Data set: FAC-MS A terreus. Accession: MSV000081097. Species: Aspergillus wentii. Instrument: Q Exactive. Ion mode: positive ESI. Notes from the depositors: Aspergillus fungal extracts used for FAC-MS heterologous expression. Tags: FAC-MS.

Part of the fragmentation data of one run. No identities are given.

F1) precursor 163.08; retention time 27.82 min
56.966:73 57.071:125 82.014:665 84.960:163 89.060:330 100.025:999 105.034:619 118.035:64 123.040:95 145.064:77

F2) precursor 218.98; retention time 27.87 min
103.007:74 129.022:107 136.931:139 147.033:506 154.941:578 165.043:82 172.952:490 173.048:398 191.059:999 209.069:64

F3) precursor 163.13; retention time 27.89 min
57.071:102 82.014:636 83.086:51 89.060:278 100.025:999 105.034:572 118.035:68 123.040:108 145.017:49 145.065:59

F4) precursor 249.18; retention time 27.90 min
118.078:203 150.067:122 160.124:92 161.096:999 162.099:104 176.119:73 184.969:172 191.059:93 203.106:59 231.101:76

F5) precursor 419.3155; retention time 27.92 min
57.071:159 71.086:377 85.102:176 108.045:44 118.086:115 149.023:999 150.027:56 181.049:31 214.917:62 232.928:43

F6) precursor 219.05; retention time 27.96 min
103.007:98 129.022:114 136.931:158 147.033:513 154.941:531 165.043:89 172.952:413 173.048:366 191.059:999 219.054:220

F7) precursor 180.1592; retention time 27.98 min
56.966:999 89.060:63 97.992:715 98.976:47 105.034:81 116.002:130 116.986:55 121.101:42 123.080:40 163.028:41

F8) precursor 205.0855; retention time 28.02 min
56.965:57 57.071:66 119.002:65 145.017:138 147.080:64 149.023:999 150.026:62 163.027:161 163.940:81 187.081:47

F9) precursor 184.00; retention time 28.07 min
56.966:63 69.034:179 84.960:999 98.984:83 102.970:270 113.964:168 119.960:59 125.986:389 143.997:113 147.080:71

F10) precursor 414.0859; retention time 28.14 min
84.960:431 102.971:128 239.074:165 257.084:999 258.088:155 275.095:345 283.064:238 301.074:741 319.084:171 391.069:424

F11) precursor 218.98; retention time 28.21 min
103.007:85 129.022:103 136.931:154 147.033:525 154.941:607 165.043:87 172.952:471 173.048:402 191.059:999 209.069:65

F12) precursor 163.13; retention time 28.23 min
56.966:71 57.071:119 82.014:602 89.060:290 100.025:999 105.034:587 118.035:59 123.040:101 145.065:70 147.080:60

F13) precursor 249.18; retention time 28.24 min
118.078:204 150.067:118 160.124:98 161.096:999 162.099:99 176.119:64 184.969:160 189.091:55 191.059:95 231.101:64

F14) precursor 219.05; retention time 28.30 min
103.007:81 129.022:95 136.931:142 147.033:497 154.941:519 165.043:97 172.952:414 173.048:351 191.059:999 219.054:218

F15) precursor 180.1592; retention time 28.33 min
56.966:999 89.060:67 97.992:741 98.976:49 105.034:85 116.002:146 116.986:61 121.101:46 145.017:43 163.027:51

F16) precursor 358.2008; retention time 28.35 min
87.045:370 91.055:999 115.039:386 149.023:724 225.043:156 243.054:224 250.188:179 271.034:247 289.044:301 341.093:783

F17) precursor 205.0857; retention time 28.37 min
56.966:70 57.071:68 119.002:64 145.017:121 147.080:67 149.023:999 150.026:61 163.028:152 163.940:85 187.081:70

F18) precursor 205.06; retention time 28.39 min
56.966:75 57.071:69 119.002:57 145.017:136 147.080:78 149.023:999 150.026:65 163.028:183 163.940:81 187.081:63

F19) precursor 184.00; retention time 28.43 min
56.966:67 69.034:195 84.960:999 98.984:78 102.971:274 113.964:183 120.981:62 125.986:396 143.997:118 147.080:80

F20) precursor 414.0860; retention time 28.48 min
84.960:472 102.971:146 239.073:156 257.084:999 275.095:290 283.064:218 301.074:715 319.085:201 373.058:115 391.069:414

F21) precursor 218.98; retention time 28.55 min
103.007:95 129.022:101 136.931:111 147.033:474 154.941:527 165.043:94 172.952:432 173.048:359 191.059:999 209.069:76

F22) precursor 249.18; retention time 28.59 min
84.960:72 118.078:230 150.067:120 160.124:115 161.096:999 162.099:103 176.119:76 184.969:188 191.059:96 231.101:71

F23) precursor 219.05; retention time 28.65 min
103.007:86 129.022:98 136.931:135 147.033:486 154.941:532 165.043:102 172.952:458 173.048:362 191.059:999 219.054:211

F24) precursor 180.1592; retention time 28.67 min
56.966:999 89.060:48 97.992:657 98.976:38 105.034:55 116.002:107 116.986:39 121.101:30 123.044:28 163.028:30

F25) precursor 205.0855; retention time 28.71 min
56.966:57 57.071:70 119.002:62 145.017:137 147.080:52 149.023:999 150.026:75 163.027:167 163.940:83 177.079:50

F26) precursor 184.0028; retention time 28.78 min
69.034:158 84.960:999 98.984:69 102.970:262 113.964:167 119.002:59 119.960:58 120.981:57 125.986:382 143.997:113

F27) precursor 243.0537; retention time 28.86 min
84.960:375 102.971:139 161.012:130 173.096:83 175.064:504 179.990:186 193.074:144 203.059:999 203.076:295 221.069:251

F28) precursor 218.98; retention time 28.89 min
103.007:87 129.022:114 136.931:141 147.033:522 154.941:620 165.043:93 172.952:478 173.048:400 191.059:999 209.069:69

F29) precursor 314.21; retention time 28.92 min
91.055:999 92.058:186 149.023:385 150.026:90 173.132:17 214.917:17 231.107:21 237.163:87 283.059:32 314.211:518

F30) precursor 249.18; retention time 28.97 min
118.078:197 150.067:139 160.124:100 161.096:999 162.099:99 176.119:64 184.969:194 189.091:68 191.059:116 231.101:87

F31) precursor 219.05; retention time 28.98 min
103.007:97 129.022:117 136.931:177 147.033:536 154.941:670 165.043:87 172.952:528 173.048:421 191.059:999 219.054:240

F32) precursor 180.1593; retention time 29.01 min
56.966:999 89.060:68 97.992:706 98.976:50 105.034:73 116.002:136 116.986:53 121.101:48 145.017:40 163.028:46

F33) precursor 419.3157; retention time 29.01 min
57.071:209 71.086:410 85.102:180 108.045:127 118.086:25 149.023:999 150.027:63 167.034:13 214.917:37 279.137:53

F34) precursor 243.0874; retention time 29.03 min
84.960:295 102.971:79 161.012:91 175.064:374 179.991:142 193.075:121 203.059:779 203.076:231 221.069:212 243.087:999

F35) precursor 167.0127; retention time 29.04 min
84.960:999 102.022:13 102.971:308 105.039:11 107.086:10 111.021:15 120.981:71 125.986:130 143.997:31 149.023:15

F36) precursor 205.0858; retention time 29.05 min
56.966:45 57.071:71 87.045:43 119.002:61 145.017:126 149.023:999 150.026:61 163.027:174 163.940:76 177.079:47

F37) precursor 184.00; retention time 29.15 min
69.034:166 84.960:999 98.984:67 102.970:259 113.964:140 119.960:56 120.981:63 125.986:379 143.997:116 165.091:57

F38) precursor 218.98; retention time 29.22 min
103.007:82 129.022:125 136.931:138 147.033:482 154.941:600 165.043:90 172.952:464 173.048:402 191.059:999 209.069:60

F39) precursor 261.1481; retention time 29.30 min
147.033:273 154.941:169 172.952:165 173.048:384 191.059:999 192.062:168 215.143:159 219.053:759 220.057:168 261.148:134

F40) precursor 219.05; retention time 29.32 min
103.007:88 129.022:100 136.931:145 147.033:527 154.941:635 165.043:92 172.952:528 173.048:418 191.059:999 219.054:244

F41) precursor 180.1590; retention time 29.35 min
56.966:999 89.060:62 97.992:762 98.976:61 105.034:84 116.002:120 116.986:64 121.101:48 145.017:43 163.028:43

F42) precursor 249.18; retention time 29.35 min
101.060:95 118.078:232 150.067:127 160.124:99 161.096:999 162.099:101 184.969:177 189.091:84 191.059:132 231.101:101

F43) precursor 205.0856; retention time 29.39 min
56.965:46 57.071:73 119.002:59 145.017:137 149.023:999 150.026:69 163.027:166 163.940:73 177.079:51 187.081:50

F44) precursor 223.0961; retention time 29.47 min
88.076:29 113.964:20 141.958:21 149.023:999 150.026:71 154.941:10 159.031:67 168.036:217 177.042:51 177.054:132

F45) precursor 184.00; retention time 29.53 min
69.034:185 84.960:999 98.984:80 102.970:270 113.964:155 119.002:67 119.960:63 125.986:381 143.997:120 165.091:80

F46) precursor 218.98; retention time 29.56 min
103.007:90 129.022:109 136.931:137 147.033:502 154.941:556 165.043:90 172.952:451 173.048:405 191.059:999 209.069:76

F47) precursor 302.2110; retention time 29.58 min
215.106:999 216.110:113 220.048:61 229.122:68 237.908:61 241.158:184 242.162:73 285.184:708 286.188:130 302.210:93

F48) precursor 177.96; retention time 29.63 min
59.050:97 119.086:27 128.951:52 131.085:42 135.945:24 149.023:999 149.096:19 150.026:133 159.080:20 159.117:51

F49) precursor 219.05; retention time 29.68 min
103.007:77 129.022:126 136.931:145 147.033:487 154.941:605 165.043:85 172.952:506 173.048:378 191.059:999 219.054:227

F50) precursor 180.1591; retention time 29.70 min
56.966:999 89.060:54 97.992:652 98.976:43 105.034:61 116.002:113 116.986:42 121.101:41 145.017:33 163.027:31

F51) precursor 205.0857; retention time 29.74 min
57.071:62 100.991:44 119.002:59 145.017:119 149.023:999 150.026:72 163.027:146 163.940:76 177.079:48 187.081:56

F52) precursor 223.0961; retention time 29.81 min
88.076:32 113.964:17 141.958:23 149.023:999 150.026:78 159.031:67 168.037:198 177.042:48 177.054:132 178.058:12

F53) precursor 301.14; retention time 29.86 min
215.106:999 218.910:88 220.049:82 241.158:783 242.161:135 265.158:85 269.044:146 283.169:148 285.184:706 301.141:76

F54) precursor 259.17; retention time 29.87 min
136.931:121 147.033:187 154.941:515 172.952:456 173.048:385 177.957:151 189.091:116 191.059:999 219.054:985 241.158:151

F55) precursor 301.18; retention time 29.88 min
215.106:999 218.910:75 229.122:81 241.158:940 242.162:172 265.158:87 269.044:147 283.169:152 285.184:760 301.179:338

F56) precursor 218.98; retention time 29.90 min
103.007:92 129.022:109 136.931:122 147.033:504 154.941:562 165.043:88 172.952:470 173.048:398 191.059:999 209.069:67

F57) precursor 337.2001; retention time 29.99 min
159.117:35 189.091:837 190.094:95 203.106:32 241.158:198 242.162:65 249.112:98 258.157:32 259.169:999 260.172:173

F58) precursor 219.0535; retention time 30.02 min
103.007:82 129.022:112 136.931:135 147.033:531 154.941:499 165.043:89 172.952:413 173.048:412 191.059:999 219.054:219

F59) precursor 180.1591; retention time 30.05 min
56.966:999 89.060:64 97.992:732 98.976:52 105.034:80 116.002:119 116.986:59 121.101:40 145.017:40 163.027:41

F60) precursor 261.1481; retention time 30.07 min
147.033:284 154.941:177 172.952:158 173.048:390 188.077:322 191.059:999 192.062:184 219.054:848 220.057:187 261.148:171
